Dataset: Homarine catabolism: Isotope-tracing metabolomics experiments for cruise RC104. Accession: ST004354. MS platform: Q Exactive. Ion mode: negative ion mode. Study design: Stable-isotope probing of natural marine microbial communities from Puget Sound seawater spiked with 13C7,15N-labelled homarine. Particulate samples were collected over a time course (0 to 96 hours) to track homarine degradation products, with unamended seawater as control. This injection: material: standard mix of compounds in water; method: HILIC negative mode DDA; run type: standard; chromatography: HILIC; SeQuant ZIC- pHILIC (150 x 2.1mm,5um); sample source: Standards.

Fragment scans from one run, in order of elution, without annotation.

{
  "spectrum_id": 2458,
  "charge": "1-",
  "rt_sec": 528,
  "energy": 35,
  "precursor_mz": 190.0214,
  "ms2": {"92.9932": 6.1,"117.9886": 2.7,"120.0556": 3.4,"132.0306": 11.0,"140.0307": 6.2,"147.0153": 6.6,"149.9616": 2.6,"164.0422": 14.2,"172.0108": 27.3,"190.0219": 100.0}
}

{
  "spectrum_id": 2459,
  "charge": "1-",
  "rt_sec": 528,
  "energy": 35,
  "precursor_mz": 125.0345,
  "ms2": {"58.0286": 52.4,"65.9974": 68.5,"69.9705": 33.8,"73.0738": 48.6,"73.0838": 39.6,"73.0863": 41.5,"125.0345": 100.0}
}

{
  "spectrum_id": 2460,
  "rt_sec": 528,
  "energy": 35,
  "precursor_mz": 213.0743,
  "ms2": {"63.9612": 9.5,"64.9691": 20.4,"92.0494": 3.0,"93.0527": 3.4,"136.0429": 2.6,"141.0007": 4.1,"142.0042": 4.9,"147.1000": 7.8,"149.1156": 11.9,"213.0781": 100.0}
}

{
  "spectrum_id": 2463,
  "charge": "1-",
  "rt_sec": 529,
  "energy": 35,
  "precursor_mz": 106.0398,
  "ms2": {"59.9953": 4.3,"64.0181": 10.5,"65.0133": 15.6,"79.0288": 0.7,"106.0399": 100.0}
}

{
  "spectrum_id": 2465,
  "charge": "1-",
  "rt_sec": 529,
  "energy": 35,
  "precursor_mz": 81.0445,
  "ms2": {"64.0181": 4.1,"65.0133": 18.9,"81.0446": 100.0}
}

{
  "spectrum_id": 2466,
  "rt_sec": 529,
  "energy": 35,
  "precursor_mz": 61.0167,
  "ms2": {"60.9919": 100.0}
}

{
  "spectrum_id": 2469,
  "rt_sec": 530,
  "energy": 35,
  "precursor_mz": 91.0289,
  "ms2": {"50.0024": 19.2,"59.0126": 3.6,"59.9661": 8.4,"64.0181": 5.1,"74.9896": 74.5,"75.9610": 12.0,"91.0290": 100.0}
}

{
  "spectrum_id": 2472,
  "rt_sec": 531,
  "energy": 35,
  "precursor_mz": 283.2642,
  "ms2": {"61.9872": 73.4,"283.2644": 100.0}
}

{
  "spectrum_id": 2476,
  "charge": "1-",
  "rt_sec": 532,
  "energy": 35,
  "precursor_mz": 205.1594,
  "ms2": {"107.0351": 1.7,"166.0536": 2.4,"205.1594": 100.0}
}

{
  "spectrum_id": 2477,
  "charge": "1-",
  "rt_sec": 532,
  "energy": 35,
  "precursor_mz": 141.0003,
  "ms2": {"63.9613": 7.2,"74.9926": 100.0,"141.0006": 5.6}
}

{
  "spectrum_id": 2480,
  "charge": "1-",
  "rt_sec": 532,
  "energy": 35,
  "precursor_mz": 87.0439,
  "ms2": {"50.9564": 2.7,"63.0219": 3.2,"81.9628": 2.5,"87.0439": 100.0}
}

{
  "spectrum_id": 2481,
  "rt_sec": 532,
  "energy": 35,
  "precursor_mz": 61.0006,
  "ms2": {"60.9919": 100.0}
}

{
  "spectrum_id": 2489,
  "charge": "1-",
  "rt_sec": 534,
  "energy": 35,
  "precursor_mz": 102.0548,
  "ms2": {"66.9745": 3.2,"69.9979": 3.9,"73.0283": 70.5,"73.0890": 4.9,"75.9935": 3.8,"83.8950": 3.5,"102.0549": 100.0}
}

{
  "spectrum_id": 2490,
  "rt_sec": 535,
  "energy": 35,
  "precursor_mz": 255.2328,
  "ms2": {"255.2329": 100.0}
}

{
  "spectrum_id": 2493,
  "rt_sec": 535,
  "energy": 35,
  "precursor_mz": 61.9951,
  "ms2": {"61.9872": 100.0,"61.9952": 27.7}
}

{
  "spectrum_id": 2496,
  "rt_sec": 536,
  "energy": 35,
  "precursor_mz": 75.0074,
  "ms2": {"59.9661": 100.0}
}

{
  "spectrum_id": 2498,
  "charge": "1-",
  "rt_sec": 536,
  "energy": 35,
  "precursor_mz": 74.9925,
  "ms2": {"59.9662": 0.8,"74.9926": 100.0}
}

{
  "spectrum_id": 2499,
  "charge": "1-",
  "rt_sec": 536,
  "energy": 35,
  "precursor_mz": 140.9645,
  "ms2": {"63.9612": 4.8,"74.9926": 100.0}
}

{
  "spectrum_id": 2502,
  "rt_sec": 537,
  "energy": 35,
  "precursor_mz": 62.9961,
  "ms2": {"62.9962": 100.0}
}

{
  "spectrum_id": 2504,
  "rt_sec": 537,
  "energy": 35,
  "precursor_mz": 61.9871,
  "ms2": {"61.9872": 100.0,"61.9952": 26.4}
}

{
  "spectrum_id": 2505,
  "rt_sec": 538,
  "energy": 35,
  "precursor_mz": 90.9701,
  "ms2": {"50.0025": 9.4,"59.0127": 1.2,"59.9661": 2.8,"64.0181": 2.3,"65.0134": 2.0,"74.9896": 28.4,"75.9611": 3.1,"90.9703": 100.0}
}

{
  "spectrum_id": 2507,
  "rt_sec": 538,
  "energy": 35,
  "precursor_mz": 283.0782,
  "ms2": {"61.9872": 100.0}
}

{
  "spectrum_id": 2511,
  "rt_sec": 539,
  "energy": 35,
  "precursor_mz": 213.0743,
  "ms2": {"63.9613": 9.5,"64.9691": 20.7,"92.0494": 2.9,"93.0527": 3.6,"136.0428": 2.8,"141.0006": 3.8,"142.0043": 4.8,"147.1000": 7.0,"149.1156": 12.3,"213.0781": 100.0}
}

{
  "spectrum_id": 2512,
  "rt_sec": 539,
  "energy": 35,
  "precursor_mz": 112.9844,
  "ms2": {"68.9946": 100.0}
}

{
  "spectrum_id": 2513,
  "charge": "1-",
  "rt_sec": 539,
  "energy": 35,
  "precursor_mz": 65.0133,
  "ms2": {"64.0055": 2.3,"64.9691": 1.7,"65.0133": 100.0}
}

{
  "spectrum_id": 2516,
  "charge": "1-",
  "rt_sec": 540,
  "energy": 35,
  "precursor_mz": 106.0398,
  "ms2": {"59.9953": 5.1,"64.0181": 10.1,"65.0133": 14.1,"79.0290": 0.6,"106.0399": 100.0}
}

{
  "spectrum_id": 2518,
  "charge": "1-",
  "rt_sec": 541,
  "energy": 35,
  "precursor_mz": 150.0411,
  "ms2": {"107.0352": 7.2,"108.0191": 4.1,"126.0298": 14.7,"133.0146": 100.0,"150.0412": 50.9}
}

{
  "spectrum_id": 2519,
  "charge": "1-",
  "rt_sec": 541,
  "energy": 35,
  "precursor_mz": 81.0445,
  "ms2": {"64.0181": 5.6,"65.0133": 19.2,"81.0446": 100.0}
}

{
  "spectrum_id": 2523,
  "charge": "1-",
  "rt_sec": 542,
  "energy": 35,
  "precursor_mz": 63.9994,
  "ms2": {"63.9613": 2.5,"63.9914": 100.0,"63.9995": 27.5}
}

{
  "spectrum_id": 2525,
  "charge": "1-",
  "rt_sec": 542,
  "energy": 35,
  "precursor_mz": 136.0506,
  "ms2": {"52.9560": 33.2,"63.9614": 43.5,"65.0134": 63.9,"65.9973": 41.7,"67.0884": 48.3,"69.9046": 34.1,"69.9698": 39.6,"69.9733": 35.9,"109.0396": 35.3,"136.0508": 100.0}
}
